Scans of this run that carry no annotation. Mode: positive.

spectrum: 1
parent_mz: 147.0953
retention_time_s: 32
Mz: [147.094,132.069,119.061,131.060,133.071,92.048,120.064]
h: [100.0,67.9,10.0,4.4,4.0,2.0,1.1]

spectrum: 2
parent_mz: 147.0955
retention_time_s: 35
Mz: [147.094,132.069,119.061,131.060,133.071,92.048,120.063]
h: [100.0,56.9,9.4,4.0,3.5,1.8,0.7]

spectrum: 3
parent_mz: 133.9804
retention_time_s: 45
Mz: [133.980,92.048,115.972,124.974,116.931,132.063]
h: [100.0,55.6,24.7,17.9,14.7,14.3]

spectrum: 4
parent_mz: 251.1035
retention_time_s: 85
Mz: [131.060,234.951,251.102,216.938,198.931,200.947,172.968,173.938]
h: [100.0,75.2,35.1,19.8,18.9,12.5,11.4,5.3]

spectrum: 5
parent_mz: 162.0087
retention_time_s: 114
Mz: [132.068,119.060,133.071,131.060,145.075,142.984,92.048]
h: [100.0,7.7,7.0,5.2,1.6,1.3,1.0]

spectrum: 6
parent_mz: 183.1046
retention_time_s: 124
Mz: [183.103,132.068,145.076,142.985,133.979,174.098,131.060,124.974,133.071,146.082,115.969,165.093,172.971,163.964,97.959,106.964,157.073,131.976]
h: [100.0,60.2,21.4,20.1,15.2,15.1,11.4,5.7,4.1,3.6,2.8,2.8,2.8,1.9,1.8,1.6,1.3,1.2]

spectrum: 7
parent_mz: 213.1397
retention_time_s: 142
Mz: [213.138,142.985,133.981,172.969,124.975,125.985,84.957,143.992,151.990,115.970,134.977,120.079,106.963,162.007,200.949,102.971,211.099,181.084]
h: [100.0,28.3,20.1,6.3,6.0,4.3,3.6,2.4,2.1,1.9,1.9,1.8,1.8,1.6,1.5,1.3,1.1,1.1]

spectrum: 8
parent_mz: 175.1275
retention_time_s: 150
Mz: [175.124,132.068,119.060,133.070,145.075,131.059,146.081]
h: [100.0,69.5,5.9,4.3,3.3,2.5,1.6]

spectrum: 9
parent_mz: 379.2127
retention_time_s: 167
Mz: [229.134,379.211,247.145,145.075,199.124,248.149,230.137,211.122,217.131,189.104,133.074,343.187]
h: [100.0,62.2,61.7,16.7,11.8,11.7,11.5,10.8,7.2,6.1,5.8,5.2]

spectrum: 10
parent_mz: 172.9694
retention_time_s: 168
Mz: [132.068,142.984,133.981,148.019,124.972,84.958,156.965,97.005,131.060]
h: [100.0,78.4,43.3,22.0,17.5,12.8,12.1,12.1,11.2]

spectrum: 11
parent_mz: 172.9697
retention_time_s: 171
Mz: [132.067,142.985,133.979,148.019,84.954,130.009,124.976,152.953]
h: [100.0,64.8,58.2,22.3,19.5,16.6,14.5,12.6]

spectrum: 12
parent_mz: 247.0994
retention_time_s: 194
Mz: [247.098,230.930,200.948,239.937,209.949]
h: [100.0,11.1,10.0,9.0,4.5]

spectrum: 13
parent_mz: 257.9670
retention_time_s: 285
Mz: [213.138,198.115,214.140,183.091,187.122,215.152,252.952,171.090,142.984,234.948,216.931,199.118,184.098,197.107,236.938,243.114,172.971,198.926]
h: [100.0,22.0,15.7,9.0,8.4,8.3,7.5,7.0,6.0,5.9,5.1,4.2,3.9,3.7,3.1,3.0,2.9,2.6]
